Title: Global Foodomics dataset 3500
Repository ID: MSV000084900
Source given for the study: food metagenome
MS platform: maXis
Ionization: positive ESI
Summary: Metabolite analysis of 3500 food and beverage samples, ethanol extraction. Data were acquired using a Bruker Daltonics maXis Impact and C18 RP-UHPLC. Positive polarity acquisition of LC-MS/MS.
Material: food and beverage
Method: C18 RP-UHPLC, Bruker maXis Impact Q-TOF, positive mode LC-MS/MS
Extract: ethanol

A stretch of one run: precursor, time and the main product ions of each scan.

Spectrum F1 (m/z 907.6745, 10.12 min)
strong (>30%): 907.6746
medium (5-30%): 600.5132 601.5129
weak (<5%): 599.5024 188.0935 331.1865 313.1804 621.3818 177.1149 332.1924 601.3885 743.4761 886.5688 739.5292 602.5156

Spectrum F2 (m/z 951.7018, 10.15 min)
strong (>30%): 951.6995
weak (<5%): 184.0743 949.6848

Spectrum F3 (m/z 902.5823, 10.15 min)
strong (>30%): 599.5065 600.5107
medium (5-30%): 188.0923 601.5142 206.1027 263.2371
weak (<5%): 902.5839 884.5753 304.0800 885.5667 286.0697 305.9843 220.0372 123.1159 250.0485 133.0868 337.2756 900.4471

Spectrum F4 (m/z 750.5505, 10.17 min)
strong (>30%): 750.5535
weak (<5%): 148.9976 496.3222 184.0762 747.5017 623.5062 570.4921 577.5231

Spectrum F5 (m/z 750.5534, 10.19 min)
strong (>30%): 750.5531
weak (<5%): 148.9975 184.0732 623.5052 601.5205

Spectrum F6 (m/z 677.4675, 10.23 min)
strong (>30%): 677.4654 184.0732
medium (5-30%): 576.5130
weak (<5%): 133.0862 177.1133 577.5211 675.4976 124.0825 377.2156

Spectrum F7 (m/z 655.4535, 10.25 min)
strong (>30%): 655.4533
weak (<5%): 177.1171 377.2107 102.0719

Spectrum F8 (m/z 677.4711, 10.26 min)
strong (>30%): 677.4662 184.0750
medium (5-30%): 576.5125
weak (<5%): 365.1325 421.2444 577.5096 675.5139 551.5102

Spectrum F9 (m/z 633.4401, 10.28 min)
strong (>30%): 633.4421
weak (<5%): 365.1090 133.0855

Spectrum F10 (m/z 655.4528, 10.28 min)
strong (>30%): 655.4528
weak (<5%): 338.1095 365.1095 377.2170 337.1090

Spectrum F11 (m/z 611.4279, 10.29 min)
strong (>30%): 611.4278
weak (<5%): 133.0868 377.2206

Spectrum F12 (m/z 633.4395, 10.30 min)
strong (>30%): 633.4393
weak (<5%): 365.1053 133.0857 289.1635 333.1911 102.0630

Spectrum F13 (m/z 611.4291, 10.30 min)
strong (>30%): 611.4273
weak (<5%): 205.0645 609.3555

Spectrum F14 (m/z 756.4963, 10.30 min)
strong (>30%): 756.4977 184.0743
medium (5-30%): 575.5112 573.4919 627.5312
weak (<5%): 733.9958 733.4914 629.5568 574.4904 337.1691 628.5319 339.1696 185.0777 200.1219 707.4529 475.2971 125.0012 367.3161

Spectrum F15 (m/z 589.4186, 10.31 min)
strong (>30%): 589.4129
medium (5-30%): 587.5560 124.0821
weak (<5%): 365.1073 558.0233 310.3109

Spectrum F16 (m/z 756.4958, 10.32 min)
strong (>30%): 756.4961 184.0739
medium (5-30%): 575.4990 573.4880 627.5365 337.1718
weak (<5%): 475.2866 733.4838 417.2497 185.0798 754.5536 576.5047 628.5477 591.3609 733.9867 135.1143 734.4890 335.1546

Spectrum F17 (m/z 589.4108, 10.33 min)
strong (>30%): 589.4140
weak (<5%): 558.0124 133.0851 365.1021

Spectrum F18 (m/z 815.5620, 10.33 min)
strong (>30%): 815.5640
medium (5-30%): 687.6298 184.0732 337.1061 688.6380 629.5468 813.5110
weak (<5%): 631.5702 338.1161 183.0439 575.5048 157.1038 673.6064 186.1270 689.6386 447.2966 576.5191 573.4855

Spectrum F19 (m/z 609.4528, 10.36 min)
strong (>30%): 609.4519
medium (5-30%): 277.2173 133.1005 211.1473 377.2212 95.0874 517.4066 199.1502 535.4183 147.1184 185.1345 223.1465 221.1107 333.1880 145.1002 143.0786 149.1295 225.1628

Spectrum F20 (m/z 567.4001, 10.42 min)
strong (>30%): 567.4013
medium (5-30%): 282.2787
weak (<5%): 311.3105 310.3017 565.3394 281.2985

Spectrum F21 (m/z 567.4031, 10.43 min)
strong (>30%): 567.4000
medium (5-30%): 310.3123 282.2823
weak (<5%): 299.3148 281.3000 327.3419 564.6232

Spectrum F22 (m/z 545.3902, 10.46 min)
strong (>30%): 545.3881
medium (5-30%): 365.1043 479.3723

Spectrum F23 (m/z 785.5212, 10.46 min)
strong (>30%): 785.5177 184.0741
medium (5-30%): 601.5233
weak (<5%): 185.0804 602.5214 599.5054 591.3700 762.5098 763.0159 417.2594 365.1111 575.5059 603.5295 649.4249 475.2862 573.3809 229.1369 763.5300

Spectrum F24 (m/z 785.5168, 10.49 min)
strong (>30%): 785.5162 184.0746
weak (<5%): 601.5228 185.0809 533.3314 762.5156 475.2934 763.5240 602.5312 782.5662 707.4659 200.1242 763.0184 599.5111 649.4214 575.5073 765.4802

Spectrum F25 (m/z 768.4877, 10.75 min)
strong (>30%): 599.5063 600.5115
medium (5-30%): 601.5121 473.1596 765.5171 337.2785 338.9674 624.5013 135.1172 164.0076 195.0055 516.2098 722.4786 597.4936 123.1207 263.2344 137.1339 319.2643

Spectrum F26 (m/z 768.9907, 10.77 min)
strong (>30%): 599.5059 600.5065
medium (5-30%): 473.1563 601.5136 337.2762 516.2086 765.5088 337.1700 602.5109 263.2393 338.9643 475.1637 722.4759 518.2071 133.1026 95.0863
weak (<5%): 135.1161 81.0709

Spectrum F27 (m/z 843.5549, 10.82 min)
strong (>30%): 843.5583
medium (5-30%): 599.5074 600.5139
weak (<5%): 649.4194 475.2945 591.3705 417.2484 533.3377 765.5102 707.4611 337.2766 841.5907 592.3741 87.0451 200.1211 823.5408 467.1659 841.0710

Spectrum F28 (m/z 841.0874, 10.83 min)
strong (>30%): 599.5056 600.5095 837.5825
medium (5-30%): 838.0755 838.5748 591.3722 533.3347 601.5158 475.2861 707.4656 649.4058 839.0826 417.2502 839.5865 337.2702 841.0901 820.5591 823.5264

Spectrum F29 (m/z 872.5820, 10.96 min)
strong (>30%): 872.5787
weak (<5%): 87.0463 533.3356 575.5034 649.4146 591.3727 765.4880 870.5940 475.2939 417.2436 707.4554 824.5487 157.1233 823.5408 870.1086 200.1254 418.2519 850.0736

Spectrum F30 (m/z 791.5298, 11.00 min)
strong (>30%): 791.5305
medium (5-30%): 535.2937 184.0705 511.2907 575.5101
weak (<5%): 473.1669 602.5253 615.4996

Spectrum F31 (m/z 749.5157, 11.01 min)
strong (>30%): 749.5199 148.9978
medium (5-30%): 623.5030 601.5253 575.5092 624.5060 747.4919 602.5269 577.5176 746.5073 576.5108 627.5372 625.5104 195.0056 552.5118 599.5021 465.2346
weak (<5%): 167.0074

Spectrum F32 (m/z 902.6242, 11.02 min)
strong (>30%): 902.6252
weak (<5%): 186.1240 117.0918 621.4240 99.0794 900.1501 215.1470 505.3440 679.4699 602.5287 599.4999 563.3815 737.4951 326.0522 601.5204 389.2617 762.5109 175.1330

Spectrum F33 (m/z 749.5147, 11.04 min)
strong (>30%): 749.5175 148.9977 623.5061
medium (5-30%): 624.5091 601.5168 747.4867 575.5096 746.4893 576.5150 603.5342 599.5083 577.5107 602.5218 313.2758 627.5404 641.5118 195.0036 465.2311

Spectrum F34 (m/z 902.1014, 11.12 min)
strong (>30%): 902.1038
weak (<5%): 157.1220 533.3292 591.3677 649.4219 475.2961 900.1268 599.5026 707.4568 899.6341 899.1227 765.5013 417.2507 708.4541 229.1435 592.3720 258.1661 87.0451

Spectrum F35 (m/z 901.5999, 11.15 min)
strong (>30%): 901.6022
weak (<5%): 649.4157 899.6249 765.4990 475.2925 823.5443 533.3396 200.1238 229.1438 417.2415 591.3715 650.4180 707.4559 115.0756 878.6091 87.0470 881.5851 157.1245

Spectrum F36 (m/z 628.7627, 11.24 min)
strong (>30%): 628.7599
medium (5-30%): 327.2536 521.4557 438.2920 409.2662
weak (<5%): 380.2460 355.2837 365.1070 409.7674 563.3809 409.3371

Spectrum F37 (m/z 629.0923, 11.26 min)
strong (>30%): 629.0966
weak (<5%): 380.2526 554.8896 505.3389

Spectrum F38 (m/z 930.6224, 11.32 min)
strong (>30%): 930.6201
weak (<5%): 762.5043 765.4939 649.4210 591.3749 533.3320 87.0465 475.2847 824.5472 763.5095 707.4641 928.6491 928.1472 417.2472 650.4172 157.1209 881.6013 844.0742

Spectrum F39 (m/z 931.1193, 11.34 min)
strong (>30%): 931.1241
weak (<5%): 762.5111 87.0454 591.3713 649.4232 823.5338 763.5084 928.6523 533.3275 881.5891 164.0087 475.2851 765.4927 99.0806 621.4829 766.5076 929.1583 928.1533

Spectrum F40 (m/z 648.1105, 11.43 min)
strong (>30%): 648.1101
medium (5-30%): 337.1075
weak (<5%): 535.4379 496.3423

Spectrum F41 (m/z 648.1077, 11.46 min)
strong (>30%): 648.1084
medium (5-30%): 337.1074
weak (<5%): 621.4075 409.2647 322.2057 447.2835

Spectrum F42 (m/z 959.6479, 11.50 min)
strong (>30%): 959.6451
weak (<5%): 475.2936 649.4171 957.6595 99.0810 533.3242 707.4581 765.4886 823.5297 591.3729 957.1520 200.1244 365.1100 708.4728

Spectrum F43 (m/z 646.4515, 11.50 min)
strong (>30%): 632.4263 632.0909 447.2924 505.3441

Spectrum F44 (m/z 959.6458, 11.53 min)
strong (>30%): 959.6436
medium (5-30%): 957.6594
weak (<5%): 957.1698 707.4629 823.5485 200.1206 533.3301 649.4220 591.3630 765.5057 157.1227

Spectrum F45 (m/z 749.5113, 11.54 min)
strong (>30%): 148.9980 749.5139 746.4838 623.5058 747.4891
medium (5-30%): 624.5115 601.5217 195.0054 747.5787 621.4960 465.2426 627.5334 602.5208 167.0074 625.5104 745.4943 577.5284 622.4886

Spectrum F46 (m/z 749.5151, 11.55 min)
strong (>30%): 148.9980 749.5148 746.4853 623.5026
medium (5-30%): 747.4927 601.5187 624.5076 602.5246 625.5214 195.0039 603.5348 745.4802 575.5151 746.8549 621.4857 301.2150
weak (<5%): 81.0702 489.2407

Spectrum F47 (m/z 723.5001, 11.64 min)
strong (>30%): 148.9981 723.4969 597.4879
medium (5-30%): 575.5076 598.4869 721.4753 576.5047 601.5187 599.4975 577.5165 167.0102 595.4698 467.2569 150.0074 600.5139 263.2352 443.2526
weak (<5%): 596.4733

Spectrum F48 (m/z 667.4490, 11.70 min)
strong (>30%): 667.4514
weak (<5%): 651.7660 283.2614 651.4349

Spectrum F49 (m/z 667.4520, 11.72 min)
strong (>30%): 667.4545
weak (<5%): 438.2920 665.5377 649.4182 447.2998 394.2465 215.1426 475.2914 591.3765 651.7656

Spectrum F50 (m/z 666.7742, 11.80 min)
strong (>30%): 666.7725
medium (5-30%): 495.2678 551.3298 603.4619 651.4354 607.3943 496.2793 552.3369 664.4665 283.2621 651.7786 525.3562 175.1360 563.3777 663.4590

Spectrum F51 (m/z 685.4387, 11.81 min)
strong (>30%): 685.4400
weak (<5%): 497.2649

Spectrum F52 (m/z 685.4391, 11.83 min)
strong (>30%): 685.4399
weak (<5%): 685.5867

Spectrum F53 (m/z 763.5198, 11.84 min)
strong (>30%): 101.0714
medium (5-30%): 164.0094 599.5053 621.4921 102.0743 763.5103 719.4666
weak (<5%): 600.5078 622.4856 120.9685 720.4620 607.3912 98.0732 59.0619 761.4636 145.9951 623.4932 577.4415

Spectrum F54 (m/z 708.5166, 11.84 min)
strong (>30%): 607.3946 551.3314 663.4567 495.2678 608.3973 664.4578 552.3330
medium (5-30%): 496.2739 665.4667 439.2067 609.4020 553.3370
weak (<5%): 440.2094 663.2917 497.2751 687.4759 705.4778 607.3010

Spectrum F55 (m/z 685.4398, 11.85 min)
strong (>30%): 685.4394

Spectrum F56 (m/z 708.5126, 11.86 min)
strong (>30%): 551.3315 607.3937 663.4571 495.2684 608.3943 664.4579
medium (5-30%): 552.3347 496.2710 665.4693 439.2010 609.4012 497.2755 553.3423
weak (<5%): 577.4437 607.2932 495.1825 687.4771 708.5156

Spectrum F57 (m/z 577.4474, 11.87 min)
strong (>30%): 577.4467
medium (5-30%): 467.4124 299.2212 489.3976 468.4167
weak (<5%): 383.3056 490.3914

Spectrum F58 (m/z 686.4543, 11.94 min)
strong (>30%): 686.4531
medium (5-30%): 671.1346 481.3121
weak (<5%): 475.2899 533.3342 683.4374 629.4800 683.3754

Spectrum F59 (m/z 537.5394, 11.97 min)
strong (>30%): 282.2800
medium (5-30%): 283.2848 299.3072 281.2967 300.3114 535.3276
weak (<5%): 537.5400 284.2921 254.2472

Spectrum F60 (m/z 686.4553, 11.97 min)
strong (>30%): 686.4531
medium (5-30%): 670.7803 671.1127
weak (<5%): 671.7884 683.3897 629.4916

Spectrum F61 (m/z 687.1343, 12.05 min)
strong (>30%): 687.1381
medium (5-30%): 685.4387
weak (<5%): 563.4640

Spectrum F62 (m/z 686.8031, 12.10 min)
strong (>30%): 686.8007
medium (5-30%): 615.5042 616.5057
weak (<5%): 683.3734 683.4379 467.8079 423.2654

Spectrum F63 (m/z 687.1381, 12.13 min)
strong (>30%): 687.1371
medium (5-30%): 685.4396 616.4968 615.5021
weak (<5%): 447.2938 467.3142

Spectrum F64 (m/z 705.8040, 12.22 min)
strong (>30%): 705.8009 703.5509
medium (5-30%): 690.1454 703.4744 576.5107 321.2389
weak (<5%): 447.3106

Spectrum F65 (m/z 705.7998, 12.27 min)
strong (>30%): 705.8021 703.5478
medium (5-30%): 690.4588 641.5150 576.5135 690.1223 589.4859
weak (<5%): 617.5039 383.3238

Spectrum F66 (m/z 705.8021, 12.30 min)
strong (>30%): 705.8022 703.5531
medium (5-30%): 321.2424 447.3103 690.7970 293.2050 539.3616 589.4858
weak (<5%): 690.1299 576.5026

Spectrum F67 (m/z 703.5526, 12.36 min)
strong (>30%): 703.5497 575.5131
medium (5-30%): 323.2603 383.3146 615.4993 576.5034 449.3266 701.5326 321.2379 411.3525

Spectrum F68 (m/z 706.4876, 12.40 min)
strong (>30%): 706.4842
medium (5-30%): 703.5512 704.5560
weak (<5%): 321.2424 323.2548 617.5192 411.3506

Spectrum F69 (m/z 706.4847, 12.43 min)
strong (>30%): 706.4850
medium (5-30%): 703.5510 704.5718
weak (<5%): 383.3108

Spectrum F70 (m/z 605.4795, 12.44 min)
strong (>30%): 605.4784
medium (5-30%): 349.2400 467.4100 355.2864 603.4068 327.2607

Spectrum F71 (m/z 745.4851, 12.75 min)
strong (>30%): 745.4744 677.5329 678.5433
medium (5-30%): 148.9962 743.4556 601.5109 623.5048 195.0015 467.2592 301.2152 421.2857 325.2165 619.4818 443.2528 621.4706 523.4615 465.2399 489.2240
